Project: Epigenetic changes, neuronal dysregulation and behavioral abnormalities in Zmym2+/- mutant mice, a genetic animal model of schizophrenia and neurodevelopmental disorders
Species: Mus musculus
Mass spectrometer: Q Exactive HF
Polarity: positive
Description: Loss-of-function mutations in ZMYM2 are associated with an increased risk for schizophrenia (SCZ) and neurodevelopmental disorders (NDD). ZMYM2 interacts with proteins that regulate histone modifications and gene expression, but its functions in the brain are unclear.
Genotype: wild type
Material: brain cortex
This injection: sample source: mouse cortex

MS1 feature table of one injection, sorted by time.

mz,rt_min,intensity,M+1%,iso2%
126.092,4.35,4.5e5,-,-
148.061,4.36,1.0e6,-,-
74.024,4.36,6.7e5,-,-
159.048,4.36,3.2e6,4,-
198.040,4.37,6.7e5,-,-
158.041,4.37,4.1e5,-,-
176.051,4.38,1.4e6,-,-
337.274,4.38,3.6e5,-,-
70.029,4.39,1.2e6,4,-
582.259,4.39,5.2e5,31,-
158.041,4.39,5.1e5,-,-
86.060,4.39,4.7e5,-,-
604.242,4.39,3.1e5,33,-
114.067,4.39,9.9e5,-,-
136.062,4.39,8.7e5,-,-
141.001,4.39,3.7e5,-,-
74.024,4.40,9.8e5,-,-
133.086,4.40,4.1e5,-,-
214.011,4.40,2.3e6,-,-
176.064,4.40,4.1e5,-,-
176.098,4.40,3.6e5,-,-
137.046,4.40,2.7e5,-,-
212.149,4.41,1.1e6,-,-
89.060,4.41,2.6e5,-,-
172.061,4.42,2.2e6,-,-
70.029,4.43,1.2e6,-,-
400.020,4.43,4.4e5,-,-
159.042,4.44,3.3e5,-,-
102.055,4.44,2.7e5,-,-
575.069,4.44,2.7e5,-,-
212.053,4.45,2.8e6,-,-
70.029,4.45,1.3e6,5,-
373.085,4.45,1.0e6,-,-
200.042,4.45,3.8e5,-,-
340.292,4.45,3.3e5,-,-
254.033,4.45,1.5e6,8,-
405.023,4.45,5.6e5,-,-
135.048,4.45,3.2e6,3,-
339.289,4.46,1.3e6,-,-
131.053,4.46,9.6e5,-,-
74.024,4.46,9.5e5,-,-
136.049,4.46,6.2e5,-,-
98.024,4.46,4.4e5,-,-
198.032,4.46,2.6e5,-,-
236.022,4.46,3.1e5,-,-
176.013,4.46,2.6e5,-,-
176.060,4.47,1.9e6,12,-
176.061,4.47,1.4e6,16,-
70.029,4.47,1.2e6,-,-
312.004,4.47,8.1e5,-,-
176.064,4.47,4.7e5,-,-
86.060,4.47,4.0e5,-,-
176.043,4.47,3.6e5,-,-
176.098,4.47,3.4e5,-,-
153.041,4.48,3.6e5,-,-
135.048,4.49,3.5e6,-,-
148.061,4.49,2.4e6,-,-
199.041,4.49,2.2e6,-,-
191.075,4.49,1.4e6,15,-
351.103,4.49,6.7e5,-,-
220.082,4.49,3.7e5,-,-
285.083,4.49,3.5e5,-,-
166.098,4.49,1.0e6,-,-
172.061,4.50,3.4e6,-,-
100.076,4.50,2.7e6,-,-
199.041,4.50,2.2e6,-,-
84.044,4.50,1.0e6,5,-
276.015,4.50,9.1e5,-,-
114.066,4.50,7.7e5,-,-
153.066,4.50,7.4e5,-,-
104.071,4.50,6.6e5,-,-
242.064,4.51,3.0e5,-,-
118.065,4.51,6.5e5,-,-
158.041,4.51,4.9e5,-,-
198.032,4.51,3.0e5,-,-
116.035,4.52,2.9e6,-,-
176.052,4.52,8.1e5,-,-
177.053,4.52,4.9e5,-,-
118.087,4.52,3.9e5,-,-
172.061,4.53,3.2e6,9,1
228.027,4.53,5.1e5,-,-
141.001,4.53,5.0e5,-,-
270.191,4.54,6.1e5,-,-
74.024,4.55,3.4e5,-,-
159.048,4.55,1.8e6,-,-
253.165,4.55,1.2e6,-,-
176.052,4.55,5.6e5,-,-
191.075,4.56,9.1e5,-,-
123.056,4.56,3.3e6,-,-
148.061,4.56,2.2e6,-,-
114.067,4.56,9.0e5,-,-
84.044,4.56,8.4e5,-,-
228.027,4.56,5.8e5,-,-
132.077,4.56,4.9e5,-,-
100.076,4.56,2.5e6,-,-
104.071,4.56,6.5e5,-,-
158.027,4.57,1.1e6,-,-
116.035,4.58,1.0e6,-,-
213.057,4.59,4.7e5,-,-
100.076,4.60,2.5e6,-,-
114.067,4.60,9.4e5,-,-
177.059,4.61,2.6e6,-,-
180.033,4.61,6.8e5,6,7
328.233,4.61,4.6e5,22,-
88.039,4.61,1.5e6,-,-
100.076,4.62,2.5e6,-,-
158.027,4.62,1.1e6,-,-
166.098,4.62,9.2e5,-,-
123.056,4.64,2.5e6,-,-
198.186,4.66,2.0e6,-,-
125.071,4.66,1.9e6,-,-
166.098,4.66,1.1e6,-,-
196.170,4.67,1.1e6,-,-
627.535,4.68,1.7e6,45,10
141.001,4.68,4.5e5,-,-
625.519,4.68,4.1e5,47,-
623.503,4.68,2.7e5,-,-
799.548,4.68,2.7e5,-,-
599.504,4.70,1.9e6,44,10
788.543,4.70,1.4e6,44,11
196.170,4.70,1.1e6,-,-
118.065,4.70,6.5e5,-,-
772.519,4.70,2.6e5,21,-
216.086,4.70,9.1e5,-,-
86.060,4.71,2.9e5,-,-
123.056,4.72,2.9e6,-,-
100.076,4.72,2.5e6,-,-
198.186,4.72,2.2e6,-,-
166.098,4.72,9.2e5,-,-
141.001,4.72,4.9e5,-,-
198.038,4.72,1.1e6,-,-
86.060,4.73,2.9e5,-,-
344.262,4.73,3.5e5,19,7
603.536,4.74,4.8e5,46,-
215.093,4.75,2.2e6,-,-
605.552,4.75,2.8e5,48,11
158.027,4.75,1.1e6,-,-
760.585,4.76,7.9e5,45,-
137.046,4.76,4.4e5,-,-
369.352,4.76,4.4e5,-,-
338.342,4.76,2.9e5,18,-
734.570,4.76,2.7e5,42,-
124.087,4.77,3.3e6,-,-
749.532,4.77,9.7e5,44,10
766.559,4.77,3.0e6,45,11
771.515,4.78,5.0e5,-,-
377.146,4.78,5.6e5,17,-
198.186,4.79,2.0e6,-,-
125.071,4.80,1.9e6,-,-
196.170,4.80,1.1e6,-,-
551.505,4.80,4.1e5,44,8
216.086,4.80,8.3e5,-,-
124.087,4.81,3.0e6,-,-
176.056,4.82,2.8e6,-,-
100.076,4.82,2.3e6,-,-
198.038,4.82,1.4e6,-,-
196.170,4.82,1.1e6,-,-
212.053,4.83,3.1e5,-,-
86.060,4.83,3.0e5,-,-
742.539,4.84,4.0e5,46,-
738.507,4.84,3.1e5,42,-
100.076,4.84,2.4e6,-,-
198.186,4.84,2.1e6,-,-
196.170,4.84,1.2e6,-,-
84.045,4.84,2.8e5,-,-
125.071,4.85,2.2e6,7,-
166.098,4.85,8.5e5,-,-
186.222,4.85,3.4e5,15,-
147.077,4.85,3.0e5,8,-
198.038,4.86,2.1e6,6,-
134.045,4.86,1.1e6,-,-
158.045,4.86,1.1e6,-,-
148.061,4.86,8.5e5,6,-
263.074,4.86,4.5e5,9,-
714.507,4.86,3.0e5,-,-
176.056,4.86,3.2e6,-,-
125.071,4.86,2.1e6,7,-
256.176,4.87,1.6e6,11,-
100.076,4.87,2.4e6,-,-
256.176,4.88,1.6e6,-,-
124.087,4.89,2.5e6,-,-
124.087,4.90,2.5e6,-,-
625.519,4.91,1.7e6,48,-
273.084,4.91,2.8e6,-,-
138.043,4.91,2.5e6,-,-
616.177,4.94,5.6e5,48,-
314.217,4.94,4.7e5,-,-
623.503,4.94,3.5e5,-,-
599.504,4.95,2.0e6,48,8
760.584,4.95,3.5e5,40,-
182.104,4.96,9.0e5,-,-
274.081,4.96,6.1e5,-,-
269.078,4.97,4.0e5,-,-
119.036,4.97,3.5e5,-,-
123.092,4.98,5.7e5,-,-
159.028,4.98,1.9e6,8,-
295.066,4.98,5.2e5,-,-
94.040,4.98,2.7e5,-,-
110.035,4.98,5.4e5,-,-
100.076,4.99,2.6e6,-,-
175.002,4.99,7.6e5,-,-
108.081,4.99,3.1e5,-,-
79.021,4.99,5.6e5,-,-
372.259,4.99,4.0e5,-,-
139.050,5.00,1.4e6,-,-
139.053,5.00,8.8e5,-,-
272.096,5.00,3.3e5,-,-
137.502,5.00,2.9e5,-,-
216.086,5.01,8.5e5,-,-
427.109,5.01,6.6e5,-,-
537.192,5.01,2.8e5,-,-
401.130,5.01,9.8e5,22,-
137.076,5.01,9.6e5,-,-
137.038,5.02,4.2e5,-,-
137.075,5.03,7.5e5,-,-
141.001,5.03,6.1e5,-,-
271.092,5.04,1.3e6,-,-
270.085,5.05,1.5e6,-,-
269.097,5.05,8.6e5,-,-
313.125,5.05,6.7e5,-,-
176.056,5.05,4.6e5,-,-
134.291,5.05,3.3e5,-,-
119.036,5.05,2.9e5,-,-
108.081,5.06,3.5e5,-,-
100.076,5.06,2.7e6,-,-
158.027,5.06,1.0e6,6,-
132.077,5.07,3.0e5,-,-
114.092,5.07,3.0e5,-,-
141.001,5.08,5.2e5,-,-
291.070,5.08,2.6e6,-,-
314.146,5.09,6.0e5,-,-
140.107,5.09,5.8e5,-,-
124.087,5.09,2.0e6,-,-
114.067,5.09,9.2e5,-,-
136.062,5.11,2.9e6,-,-
153.066,5.11,8.2e5,-,-
268.094,5.11,4.2e5,-,-
124.087,5.12,2.3e6,-,-
198.186,5.13,2.1e6,-,-
560.155,5.13,4.5e5,19,-
153.066,5.14,1.5e6,8,-
166.098,5.14,7.2e5,-,-
405.146,5.14,6.2e5,-,-
123.056,5.15,9.9e5,-,-
216.086,5.15,7.4e5,-,-
138.049,5.15,2.6e6,-,-
269.101,5.15,2.5e6,-,-
125.071,5.15,2.2e6,-,-
559.151,5.15,2.0e6,-,-
536.186,5.15,1.7e6,21,-
272.151,5.15,6.4e5,-,-
213.114,5.15,2.8e5,-,-
196.170,5.16,1.2e6,-,-
575.125,5.16,3.6e5,-,-
124.087,5.17,1.9e6,-,-
118.065,5.17,5.6e5,-,-
125.071,5.18,2.1e6,-,-
153.066,5.18,1.4e6,-,-
268.096,5.18,1.3e6,-,-
137.065,5.18,3.5e5,-,-
137.043,5.18,2.7e5,-,-
100.076,5.19,2.5e6,-,-
268.111,5.19,9.8e5,-,-
268.115,5.19,4.7e5,-,-
144.982,5.20,7.5e5,-,-
124.087,5.20,1.8e6,-,-
195.088,5.20,3.2e5,-,-
291.070,5.21,2.0e6,-,-
168.066,5.21,5.4e5,12,-
123.056,5.22,1.0e6,-,-
138.049,5.22,1.8e6,-,-
144.982,5.23,1.2e6,-,-
74.097,5.23,2.8e5,-,-
158.027,5.24,8.4e5,-,-
141.001,5.24,3.9e5,-,-
118.065,5.25,5.2e5,-,-
125.071,5.25,2.5e6,-,-
124.087,5.25,1.8e6,-,-
159.028,5.25,1.4e6,-,-
358.332,5.25,3.1e5,-,-
291.070,5.27,2.3e6,-,-
196.170,5.27,1.2e6,-,-
283.175,5.27,8.3e5,15,-
385.274,5.28,4.2e5,28,-
557.288,5.28,3.1e5,-,-
86.060,5.28,3.1e5,-,-
292.073,5.28,3.0e5,-,-
300.202,5.29,1.9e6,-,-
114.067,5.29,7.6e5,-,-
146.980,5.29,6.7e5,-,-
286.274,5.29,3.9e5,-,-
125.071,5.30,2.6e6,6,2
104.071,5.30,3.7e5,-,-
291.070,5.30,3.0e6,-,-
307.044,5.30,1.7e6,-,-
330.300,5.30,9.1e5,-,-
166.098,5.30,6.6e5,-,-
244.264,5.30,6.6e5,19,-
289.293,5.30,2.8e6,-,-
100.076,5.31,2.6e6,-,-
159.028,5.31,1.7e6,-,-
196.170,5.31,1.2e6,-,-
198.186,5.31,2.0e6,-,-
123.056,5.31,1.2e6,-,-
146.980,5.31,7.9e5,-,-
494.566,5.31,6.2e5,38,-
427.109,5.31,4.1e5,-,-
182.985,5.31,4.0e5,9,-
339.289,5.33,3.5e5,23,-
104.071,5.33,2.9e5,-,-
159.028,5.33,1.8e6,7,-
147.077,5.33,2.7e5,-,-
144.982,5.33,1.8e6,5,-
175.002,5.33,5.2e5,7,-
148.061,5.33,5.1e5,-,-
466.535,5.33,3.7e5,33,7
138.049,5.34,9.8e5,-,-
166.098,5.34,6.2e5,-,-
574.162,5.35,3.6e5,23,-
118.065,5.35,4.9e5,-,-
114.067,5.36,8.2e5,5,-
146.981,5.37,7.3e5,-,-
136.062,5.37,6.9e5,-,-
166.098,5.37,6.8e5,13,-
130.050,5.37,2.7e5,-,-
306.081,5.37,1.3e6,12,-
186.222,5.37,5.5e5,-,-
589.173,5.37,4.6e5,29,5
552.181,5.37,4.0e5,21,-
165.114,5.38,3.0e5,-,-
568.195,5.38,3.5e5,16,-
550.629,5.38,3.2e5,41,-
100.076,5.39,2.3e6,-,-
104.071,5.39,3.1e5,-,-
384.115,5.39,7.9e5,17,-
158.027,5.39,7.6e5,-,-
118.065,5.39,4.7e5,-,-
567.191,5.40,1.5e6,-,-
153.054,5.40,4.9e5,-,-
100.076,5.40,2.3e6,-,-
322.055,5.40,7.5e5,13,7
285.096,5.40,8.1e5,9,7
71.023,5.41,4.1e5,-,-
71.024,5.41,3.2e5,-,-
496.509,5.41,1.4e6,36,6
138.049,5.41,4.9e5,-,-
231.135,5.41,4.4e5,12,-
289.293,5.42,3.1e6,8,-
317.324,5.42,1.4e6,11,-
204.087,5.42,3.4e5,-,-
468.478,5.43,1.2e6,34,5
86.283,5.43,6.7e5,-,-
86.394,5.44,4.0e5,-,-
124.087,5.44,1.0e6,-,-
118.065,5.45,3.4e5,-,-
86.283,5.46,9.7e5,-,-
144.982,5.46,8.8e5,-,-
86.284,5.46,5.4e5,-,-
86.394,5.46,4.8e5,-,-
772.527,5.46,4.0e5,58,-
86.059,5.46,3.6e5,-,-
194.138,5.46,2.7e5,-,-
158.027,5.47,4.7e5,-,-
762.543,5.48,4.9e5,51,-
780.590,5.48,2.3e6,49,-
779.576,5.48,9.2e5,-,-
83.168,5.49,6.7e5,-,-
83.169,5.49,4.4e5,-,-
88.060,5.49,3.7e5,-,-
114.067,5.49,3.6e5,-,-
412.415,5.49,3.6e5,28,-
83.280,5.49,3.1e5,-,-
83.616,5.49,2.6e5,-,-
123.056,5.50,3.0e5,-,-
790.538,5.51,2.7e6,50,-
88.060,5.51,6.4e5,-,-
88.061,5.51,4.4e5,-,-
88.171,5.51,3.2e5,-,-
204.087,5.52,3.6e5,-,-
85.393,5.53,6.1e5,-,-
796.585,5.53,1.3e6,51,14
85.505,5.53,2.9e5,-,-
85.394,5.54,3.8e5,-,-
85.393,5.54,5.7e5,-,-
756.591,5.54,3.6e5,55,-
196.170,5.55,5.1e5,-,-
84.945,5.55,4.8e5,-,-
728.560,5.56,3.0e6,43,-
730.576,5.56,1.2e6,45,13
114.067,5.56,4.4e5,-,-
84.946,5.56,3.9e5,-,-
123.056,5.57,3.7e5,-,-
124.087,5.57,6.3e5,-,-
738.507,5.57,3.3e5,42,-
726.544,5.57,1.3e6,44,-
158.027,5.57,4.5e5,-,-
755.578,5.57,4.0e5,-,-
146.981,5.58,5.4e5,-,-
144.982,5.59,1.2e6,-,-
152.057,5.59,7.7e5,-,-
